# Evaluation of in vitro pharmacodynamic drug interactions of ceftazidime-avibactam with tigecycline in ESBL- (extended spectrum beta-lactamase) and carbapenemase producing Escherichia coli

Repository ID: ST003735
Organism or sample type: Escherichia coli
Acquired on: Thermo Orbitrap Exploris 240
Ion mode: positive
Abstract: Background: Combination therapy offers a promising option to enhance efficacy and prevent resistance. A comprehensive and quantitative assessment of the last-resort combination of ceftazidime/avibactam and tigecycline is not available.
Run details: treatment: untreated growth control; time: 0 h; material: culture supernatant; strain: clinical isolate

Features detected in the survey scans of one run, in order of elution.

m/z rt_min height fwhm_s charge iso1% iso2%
568.2719 10.23 3.6e6 16 - - -
156.0767 10.23 2.8e6 17 - - -
345.2493 10.23 1.8e6 12 1 24 -
400.2094 10.23 8.5e5 17 - - -
450.1867 10.23 7.6e5 6 - - -
484.2033 10.23 6.4e5 9 - - -
88.0392 10.24 4.7e6 6 - - -
525.3389 10.24 2.5e6 25 - - -
269.1679 10.24 2.3e6 14 - - -
346.0544 10.26 8.4e5 7 - - -
390.1868 10.27 1.9e6 8 1 15 -
245.1196 10.27 1.5e6 10 - - -
269.1729 10.27 8.3e5 16 - - -
272.1350 10.29 3.8e6 8 1 16 -
120.0806 10.29 1.7e6 31 - - -
245.1041 10.29 1.5e6 5 - - -
537.2659 10.29 9.1e5 9 1 30 -
331.1609 10.29 7.5e5 10 - - -
245.1240 10.29 6.1e5 11 - - -
118.0861 10.30 6.8e6 11 - - -
70.0650 10.30 5.5e6 52 - - -
291.1424 10.30 1.6e6 8 1 14 -
555.2289 10.30 1.3e6 7 1 28 -
568.2594 10.30 6.6e5 7 - - -
269.0997 10.30 6.1e5 7 - - -
245.1213 10.32 1.8e6 9 - - -
412.1841 10.32 9.4e5 9 - - -
403.2182 10.32 8.1e5 7 - - -
513.2663 10.32 6.5e5 8 - - -
72.0806 10.34 4.1e6 4 - - -
502.2502 10.34 3.3e6 7 1 21 -
515.2816 10.34 1.8e6 6 1 16 -
74.0599 10.34 1.8e6 5 - - -
516.3134 10.34 1.6e6 9 1 25 -
600.2177 10.34 7.3e5 7 - - -
613.2486 10.34 6.2e5 5 - - -
578.2661 10.35 2.2e6 7 1 27 -
489.2187 10.35 2.2e6 8 1 24 -
246.1100 10.35 1.7e6 11 - - -
120.0806 10.35 1.7e6 4 - - -
